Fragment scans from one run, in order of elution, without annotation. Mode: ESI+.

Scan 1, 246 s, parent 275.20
m/z: 55.0549,67.0547,69.0704,79.0546,81.0703,83.0860,91.0545,93.0701,95.0494,95.0857,97.0650,97.1012,105.0701,107.0493,107.0857,109.0650,109.1012,117.0700,119.0856,121.1011,131.0855,133.1011,135.0802,135.1169,145.1010,147.1166,149.0960,157.1010,159.1166,161.1322,163.1115,171.1165,173.1323,197.1322,257.1895,275.2002
intensity: 18,35,28,26,45,18,45,42,7,34,9,9,85,9,32,8,16,15,93,25,26,100,14,15,34,77,17,9,28,26,13,9,16,7,14,100

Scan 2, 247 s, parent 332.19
m/z: 80.0238,95.9694,159.1162,189.1261,217.1195,285.8519,286.8537,301.1771,332.1902
intensity: 10,5,7,12,68,43,7,100,63

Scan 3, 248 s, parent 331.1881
m/z: 66.0165,66.0195,83.0232,172.2028,271.1706,285.8532,313.1746,331.1872
intensity: 3,4,2,2,2,11,2,100

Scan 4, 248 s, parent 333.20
m/z: 54.9168,80.0237,81.0704,95.0859,133.1009,138.0548,147.0779,148.0858,149.0570,161.0937,188.1172,189.1262,192.9698,217.1197,218.1226,251.8688,275.1618,282.2129,301.1774,333.2026
intensity: 4,41,4,4,4,7,8,15,6,21,4,23,3,100,6,4,5,4,35,26

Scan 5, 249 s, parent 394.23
m/z: 57.0706,67.0548,81.0704,83.0106,95.0492,95.0856,98.0967,103.0177,109.1012,121.0629,133.1011,150.0263,159.1163,182.1538,195.0988,196.1031,235.1301,275.1604,311.1169,333.2035,334.2067,394.2280
intensity: 2,2,2,7,2,2,100,2,3,2,3,2,2,21,21,2,12,2,50,23,10,12

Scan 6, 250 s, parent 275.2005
m/z: 55.0549,67.0548,69.0704,79.0547,81.0703,83.0859,91.0546,93.0702,95.0858,105.0701,106.0733,107.0494,107.0857,109.0650,109.1014,117.0699,119.0856,120.0886,121.1012,131.0855,133.1011,134.1046,135.0804,135.1167,137.0963,145.1011,147.1167,148.1200,149.0963,149.1322,159.1166,161.1324,163.1115,171.1169,173.1323,275.2003
intensity: 28,36,28,33,55,16,49,55,39,78,10,9,48,12,26,14,81,11,27,26,100,16,11,22,8,31,66,12,17,9,29,21,11,10,15,67

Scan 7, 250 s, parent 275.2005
m/z: 55.0549,67.0548,69.0704,79.0546,81.0703,83.0860,91.0545,93.0702,95.0858,97.0651,97.1012,105.0701,107.0857,109.0650,109.1014,117.0699,119.0856,121.0644,121.1011,123.0805,131.0855,133.1011,135.0802,135.1168,137.0957,145.1010,147.1166,149.0959,157.1009,159.1166,161.1324,163.1114,171.1165,173.1322,257.1895,275.2002
intensity: 22,27,24,24,44,15,44,36,32,7,7,82,36,10,18,12,85,7,20,8,30,100,11,12,7,30,70,17,9,26,21,13,9,16,13,96

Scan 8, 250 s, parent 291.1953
m/z: 55.0549,57.0342,64.0403,67.0548,79.0546,81.0703,83.0857,91.0545,93.0701,95.0494,95.0859,97.1014,105.0700,107.0492,107.0859,109.0649,109.1017,117.0698,119.0856,121.0648,121.1010,123.0807,131.0852,133.1011,135.0803,137.0961,143.0855,145.1010,147.0802,149.0956,159.1166,161.0958,163.1105,171.1169,273.1842,291.1950
intensity: 40,40,59,54,62,94,41,60,71,28,53,45,66,35,63,35,31,36,100,30,33,43,54,48,78,27,28,58,66,48,30,43,27,29,54,67

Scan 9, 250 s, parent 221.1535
m/z: 55.0549,67.0548,69.0703,71.0496,79.0547,81.0703,83.0860,85.0287,91.0547,93.0702,95.0495,95.0858,97.0650,105.0701,107.0497,107.0858,109.0650,109.1015,119.0855,121.0648,121.1013,133.1013,143.0854,147.0802,147.1168,157.1012,159.1167,161.0959,161.1322,163.1119,174.9849,175.1483,185.1327,203.1428,203.1791,221.1528
intensity: 14,15,14,5,40,45,9,5,19,100,40,30,14,37,8,94,11,11,34,11,23,20,12,5,13,6,14,11,45,6,20,13,16,14,13,65

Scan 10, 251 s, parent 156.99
m/z: 53.9398,72.9377,73.9381,74.9380,78.9975,88.9527,92.9484,97.0079,102.0921,106.9922,110.0714,113.9639,114.9667,115.9642,116.9618,116.9726,125.0026,126.9554,131.9743,132.9583,133.9501,133.9745,142.0780,144.9659,151.9602,156.9908
intensity: 4,4,2,30,7,1,10,16,2,41,4,3,3,100,1,3,52,6,1,1,3,20,2,2,2,1

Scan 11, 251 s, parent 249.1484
m/z: 67.0546,69.0705,79.0546,81.0340,81.0702,83.0859,93.0702,95.0858,107.0492,107.0855,109.1012,113.0235,119.0855,121.1012,123.1169,129.0549,133.1011,137.0592,137.0958,145.1010,147.1166,151.0754,153.0541,161.1322,163.1112,171.1162,179.0701,189.1270,193.0856,203.9379,207.1377,208.1406,208.9440,226.9546,231.1381,249.1481
intensity: 6,11,7,6,9,3,8,19,3,10,6,33,7,29,12,7,5,6,6,6,33,3,6,11,3,7,38,16,8,7,77,10,7,8,15,100

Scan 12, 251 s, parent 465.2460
m/z: 85.9282,233.9582,332.1451,404.2886,405.2235,406.2274,465.2438
intensity: 3,3,4,4,100,19,22

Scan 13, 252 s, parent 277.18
m/z: 55.0184,55.0549,57.0706,67.0548,69.0705,79.0547,81.0703,83.0860,91.0546,93.0702,95.0859,105.0700,107.0858,109.0650,109.1014,111.0442,111.0808,119.0857,121.1013,131.0857,133.1012,134.1045,135.0806,135.1168,137.0596,138.0627,145.1010,147.1166,149.0960,149.1324,151.1118,159.1163,161.0958,161.1326,163.1115,175.1116
intensity: 4,7,3,13,8,10,22,5,5,18,14,9,14,8,7,11,4,9,13,4,10,4,4,12,100,4,3,9,4,5,3,3,6,4,4,4

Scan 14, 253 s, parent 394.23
m/z: 57.0705,67.0548,69.0703,81.0311,81.0703,83.0107,85.0648,91.0548,93.0699,98.0967,103.0076,107.0857,109.0647,109.1015,149.0231,155.0034,182.1534,187.0369,195.0994,232.1448,235.1306,236.1339,275.1608,290.0042,311.1167,333.2035,334.2066,394.2279
intensity: 4,3,2,2,3,10,2,3,2,100,2,2,3,3,3,2,20,2,21,2,30,2,9,2,58,41,20,21

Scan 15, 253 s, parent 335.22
m/z: 55.0550,67.0547,69.0704,71.0496,79.0545,81.0704,83.0859,91.0546,93.0703,95.0494,95.0861,97.0651,105.0702,107.0859,109.0652,109.1014,117.0699,119.0857,121.1014,123.0808,131.0854,133.1012,135.0803,135.1166,143.0851,145.1012,147.1164,149.0960,151.1113,159.1168,161.1324,163.1118,173.1327,257.1904,275.2003,335.2198
intensity: 20,38,35,23,42,61,21,50,63,13,56,14,98,50,10,36,24,85,28,12,38,87,35,10,10,38,63,27,9,15,10,23,27,10,100,26

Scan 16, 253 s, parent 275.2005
m/z: 55.0549,67.0548,69.0705,79.0547,81.0704,83.0860,91.0546,93.0703,95.0859,105.0701,107.0493,107.0858,109.0649,109.1015,117.0701,119.0856,121.0650,121.1013,131.0854,133.1012,135.0806,135.1169,137.0963,145.1011,147.1167,149.0959,157.1009,159.1168,161.1325,163.1120,171.1166,173.1324,183.1170,239.1791,257.1901,275.2004
intensity: 22,29,30,24,50,18,47,39,36,89,10,33,11,16,15,92,8,24,27,99,12,14,9,28,72,22,8,22,23,12,8,18,8,8,14,100

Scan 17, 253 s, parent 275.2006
m/z: 55.0549,67.0548,69.0705,79.0547,81.0704,83.0860,91.0546,93.0702,95.0859,105.0702,106.0734,107.0858,109.0651,109.1014,111.0443,117.0701,119.0857,120.0889,121.1013,123.0806,131.0855,133.1012,134.1046,135.0804,135.1168,137.0596,145.1011,147.1168,148.1199,149.0960,159.1168,161.1324,163.1114,173.1326,257.1895,275.2004
intensity: 23,37,31,34,62,16,57,46,44,89,9,40,19,24,12,16,89,11,31,10,27,100,14,13,19,93,36,76,14,20,27,21,14,15,12,79

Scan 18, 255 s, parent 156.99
m/z: 53.9398,72.9377,73.9380,74.9380,78.9975,90.9481,92.9484,97.0079,102.0917,106.9921,110.0715,113.9639,114.9655,115.9642,116.9730,125.0025,126.9553,129.0700,131.9744,132.9581,132.9762,133.9503,133.9746,142.0775,144.9662,148.0187
intensity: 3,4,2,30,7,1,10,14,1,38,3,3,3,100,3,48,5,1,1,1,1,2,20,2,1,1

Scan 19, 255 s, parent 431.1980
m/z: 77.0390,119.0605,195.0913,220.0868,221.0902,237.1133,237.1365,238.1164,313.1446,314.1470,431.1974
intensity: 1,3,10,100,9,22,1,2,56,5,95

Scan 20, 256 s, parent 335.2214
m/z: 55.0548,67.0548,69.0702,70.1012,79.0547,81.0704,91.0545,93.0701,95.0859,97.0649,105.0702,107.0855,109.1012,114.9018,119.0858,121.1012,123.0805,131.0855,133.1013,137.0967,145.1015,147.1169,159.1166,189.1283,275.2008,317.2079,335.2187
intensity: 5,6,5,2,5,10,6,13,13,3,21,9,6,2,16,10,4,5,23,3,3,14,4,3,6,12,100

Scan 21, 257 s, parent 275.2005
m/z: 55.0549,67.0548,69.0704,79.0547,81.0703,83.0861,88.0761,91.0546,93.0702,95.0858,105.0701,106.0863,107.0494,107.0857,109.0650,109.1014,117.0700,119.0856,121.0651,121.1012,123.0806,131.0855,133.1012,135.0804,135.1167,137.0958,145.1012,147.1167,149.0959,157.1009,159.1168,161.1324,163.1119,173.1322,257.1900,275.2002
intensity: 23,28,23,24,44,15,9,49,36,32,77,8,9,41,10,18,15,81,8,27,9,27,95,11,16,9,30,62,19,9,28,20,12,14,11,100

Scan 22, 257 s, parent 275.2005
m/z: 55.0549,67.0548,69.0704,79.0547,81.0703,83.0861,91.0546,93.0702,95.0858,97.0651,97.1015,105.0701,106.0735,107.0495,107.0857,109.0648,109.1014,117.0700,119.0857,121.1012,123.0807,131.0854,133.1011,134.1042,135.0803,135.1167,137.0595,145.1011,147.1167,148.1198,149.0959,159.1167,161.1324,163.1114,173.1325,275.2002
intensity: 26,37,35,33,52,21,58,62,40,14,11,93,10,11,47,16,22,16,87,33,10,27,100,14,14,26,11,33,65,10,19,27,22,14,14,77

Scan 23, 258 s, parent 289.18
m/z: 55.0549,57.0342,67.0547,79.0547,81.0704,83.0860,91.0545,93.0703,95.0493,95.0858,97.1014,105.0701,107.0493,107.0858,109.0648,109.1012,119.0857,121.0649,131.0856,133.1012,135.0804,145.0646,145.1012,147.0803,149.0960,159.0803,161.0957,163.0754,173.0958,173.1322,177.0908,215.1427,233.1535,243.1736,271.1689,289.1794
intensity: 6,18,8,9,9,5,7,5,3,5,6,7,9,5,5,4,13,7,5,4,11,3,4,8,4,28,6,3,4,4,4,5,10,3,15,100

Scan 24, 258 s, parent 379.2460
m/z: 77.8782,79.0543,81.0703,93.0702,95.0857,98.8970,103.0230,107.0493,107.0857,109.0648,109.1006,135.0803,159.1166,340.9673,379.2456
intensity: 6,6,13,11,8,7,6,7,7,7,8,8,7,7,100

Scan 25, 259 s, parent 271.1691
m/z: 55.0548,57.0340,67.0547,69.0703,79.0546,81.0703,83.0857,91.0545,93.0702,95.0856,107.0856,109.1013,117.0698,119.0853,129.0698,131.0856,135.0799,143.0856,145.0645,145.1010,147.0805,157.1010,159.0802,160.0835,161.0959,169.1012,173.0959,183.0803,185.0961,197.0959,199.1113,211.1117,215.1422,243.1734,253.1585,271.1688
intensity: 3,5,5,3,3,4,3,1,4,2,3,4,5,3,1,3,7,3,3,3,5,3,100,6,1,3,9,1,12,4,3,6,6,1,4,64

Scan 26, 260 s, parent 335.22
m/z: 55.0549,67.0548,69.0703,79.0548,81.0704,83.0859,91.0545,93.0703,95.0858,97.0651,97.1012,105.0701,107.0492,107.0857,109.0650,109.1016,119.0857,121.0648,121.1014,131.0854,133.1012,135.1180,137.0962,145.1012,147.1169,149.0960,151.1111,157.1018,159.1168,161.1326,163.1118,171.1163,173.1326,257.1899,275.2008,335.2189
intensity: 16,17,22,19,44,15,46,28,26,6,6,88,7,30,6,19,63,5,16,20,100,5,7,31,42,13,5,5,16,16,6,7,13,7,55,29

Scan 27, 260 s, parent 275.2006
m/z: 55.0549,57.0705,67.0548,69.0704,79.0547,81.0703,83.0494,83.0858,91.0546,93.0702,95.0858,97.0648,105.0701,107.0494,107.0857,109.0649,109.1014,117.0699,119.0856,121.1012,131.0854,133.1011,135.0805,135.1167,145.1009,147.1166,149.0960,157.1003,159.1168,161.1322,163.1122,171.1168,173.1322,197.1323,257.1898,275.2002
intensity: 20,7,26,20,23,43,7,11,38,31,29,7,69,8,29,10,16,14,69,22,25,100,11,13,25,58,14,8,19,23,8,8,13,7,8,81

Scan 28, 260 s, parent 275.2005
m/z: 55.0549,67.0548,69.0704,79.0547,81.0703,83.0859,85.0651,91.0545,93.0702,95.0857,105.0700,106.0732,107.0494,107.0857,109.0647,109.1013,117.0700,119.0856,120.0891,121.1013,131.0854,133.1011,134.1043,135.0803,135.1166,145.1010,147.1166,148.1198,149.0958,157.1008,159.1167,161.1323,163.1114,173.1324,257.1894,275.2003
intensity: 21,28,24,27,46,13,8,46,39,30,76,9,9,36,13,18,11,74,10,23,22,100,16,9,17,23,58,11,14,8,20,21,9,15,7,63

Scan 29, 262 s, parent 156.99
m/z: 53.9397,72.9376,73.9380,74.9380,78.9975,90.9481,92.9484,97.0079,102.0916,106.9921,110.0713,113.9638,114.9657,115.9642,116.9730,125.0025,126.9554,131.9742,133.9506,133.9745,142.0775,144.9658,148.0182,151.9603
intensity: 4,3,2,30,7,1,10,15,1,35,4,3,3,100,2,48,5,1,2,20,2,2,1,1

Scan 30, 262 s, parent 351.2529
m/z: 55.0547,57.0705,67.0548,69.0704,79.0547,81.0704,83.0858,85.0652,91.0544,93.0701,95.0858,105.0700,107.0857,109.1014,111.0804,117.0700,119.0856,121.1011,129.0700,131.0856,133.1011,135.1167,143.0855,145.1008,147.1166,149.1323,157.1011,159.1165,161.1323,171.1163,173.1326,175.1479,185.1324,199.1479,241.1949,259.2050
intensity: 15,20,48,22,50,55,8,16,54,81,46,56,69,27,8,18,76,70,7,34,85,70,15,30,84,43,18,30,70,28,25,30,30,14,31,100

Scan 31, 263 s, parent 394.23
m/z: 57.0704,81.0704,83.0108,83.0856,93.0703,98.0967,98.8514,103.0915,105.0702,119.0853,121.1011,133.1007,145.1011,147.1163,149.0222,159.1161,182.1533,221.1145,235.1308,279.1482,305.1687,307.1871,311.0802,311.1169,315.1921,333.2027,334.2058,335.1817,335.2202,394.2292
intensity: 3,3,2,2,3,100,2,2,3,3,2,3,2,2,2,2,18,2,4,2,2,2,2,66,3,21,8,2,3,17

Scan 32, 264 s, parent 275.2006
m/z: 55.0549,67.0547,69.0704,79.0547,81.0703,83.0861,85.0651,91.0545,93.0702,95.0858,105.0701,107.0857,109.0653,109.1016,117.0698,119.0856,121.1013,131.0854,133.1010,135.0802,135.1167,137.0963,145.1009,147.1167,149.0958,157.1010,159.1166,161.1323,163.1113,171.1163,173.1323,175.1119,183.1167,199.1480,257.1893,275.2001
intensity: 20,26,23,26,39,15,10,42,37,33,87,34,12,16,14,83,31,33,100,19,15,11,38,82,16,17,40,23,11,14,44,12,11,12,14,85

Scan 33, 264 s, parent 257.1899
m/z: 81.0702,83.0860,85.0651,93.0702,95.0859,105.0701,107.0857,109.0651,109.1012,119.0856,121.1012,131.0856,133.1011,135.0803,143.0852,145.1010,157.1011,159.1168,169.1012,171.1167,173.1324,174.1395,175.1115,183.1165,185.1322,187.1115,187.1479,197.1322,199.1479,201.1275,213.1637,214.1700,215.1436,215.1789,239.1792,257.1897
intensity: 13,10,12,18,25,12,22,10,19,25,100,27,22,23,23,61,50,55,15,34,65,13,11,33,24,22,13,29,69,21,29,11,10,27,30,99

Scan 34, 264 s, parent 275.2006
m/z: 55.0549,67.0548,69.0704,71.0496,79.0547,81.0703,83.0860,91.0546,93.0702,95.0858,105.0701,107.0857,109.0650,109.1013,111.0806,117.0699,119.0856,121.1013,131.0855,133.1011,134.1045,135.0804,135.1168,145.1011,147.1167,148.1199,149.0960,157.1010,159.1167,161.1323,171.1172,173.1323,175.1116,235.1690,257.1898,275.2003
intensity: 25,31,28,20,32,50,23,55,52,47,94,50,15,23,15,16,92,45,40,100,15,23,23,41,84,15,23,24,53,23,16,54,14,28,19,90

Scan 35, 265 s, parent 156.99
m/z: 53.9397,72.9377,73.9382,74.9380,78.9975,90.9479,92.9484,97.0079,102.0916,106.9921,110.0714,113.9639,114.9668,115.9641,116.9728,125.0025,126.9554,129.0698,133.9500,133.9745,142.0777,144.9659,151.9601,156.9903
intensity: 3,3,2,30,6,1,11,14,1,36,3,3,2,100,2,45,5,1,2,20,3,2,1,1

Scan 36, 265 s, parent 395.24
m/z: 57.0705,67.0547,79.0548,81.0703,85.0651,93.0702,95.0858,96.0812,98.0967,99.1001,107.0857,133.1023,145.1013,182.1536,202.2478,235.1297,311.1169,312.1209,335.2196,395.2415
intensity: 3,1,1,1,2,1,1,3,100,5,1,1,1,18,1,1,54,5,4,8

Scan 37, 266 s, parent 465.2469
m/z: 129.1384,230.2174,405.2250,406.2283,438.3174,465.2453
intensity: 2,3,100,15,3,18

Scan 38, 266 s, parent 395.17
m/z: 57.0705,67.0547,82.0932,85.0653,93.0699,95.0858,96.0811,98.0967,99.1001,107.0859,182.1538,210.0417,214.0285,294.0905,311.1168,312.1204,395.1727
intensity: 2,1,1,1,1,1,2,100,4,1,15,1,1,1,57,5,2

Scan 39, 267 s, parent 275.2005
m/z: 55.0549,67.0548,69.0704,71.0494,79.0547,81.0703,83.0495,83.0860,91.0546,93.0702,95.0858,105.0701,107.0492,107.0856,109.0651,109.1014,117.0698,119.0856,121.1012,123.0808,131.0855,133.1011,135.0804,135.1167,145.1009,147.1166,149.0959,157.1007,159.1168,161.1322,163.1116,171.1167,173.1322,215.1784,257.1892,275.2001
intensity: 22,36,24,10,32,48,10,16,44,52,36,92,12,43,11,26,13,77,32,11,32,96,19,34,37,83,22,13,32,31,11,13,26,10,18,100

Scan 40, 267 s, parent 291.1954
m/z: 55.0549,67.0548,69.0706,79.0547,81.0703,91.0546,93.0703,95.0858,101.0236,105.0701,107.0858,109.1014,111.0442,117.0698,119.0856,121.0647,121.1012,129.0700,131.0855,133.1011,135.0802,135.1168,143.0850,145.1012,147.0804,147.1168,149.0955,157.1010,159.1162,161.0958,171.1169,173.1322,175.1479,213.1637,273.1844,291.1938
intensity: 12,18,10,22,26,34,40,23,18,49,24,38,25,15,69,9,19,12,17,51,17,14,11,16,10,14,10,18,13,10,9,10,100,28,22,10

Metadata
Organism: Euphorbiaceae
Acquired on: Q-Exactive Plus
Preparation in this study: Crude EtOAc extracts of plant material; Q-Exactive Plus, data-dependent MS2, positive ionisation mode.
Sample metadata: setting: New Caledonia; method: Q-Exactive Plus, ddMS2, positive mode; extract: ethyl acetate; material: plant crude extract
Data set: New Caledonian Euphorbiaceae part1
Repository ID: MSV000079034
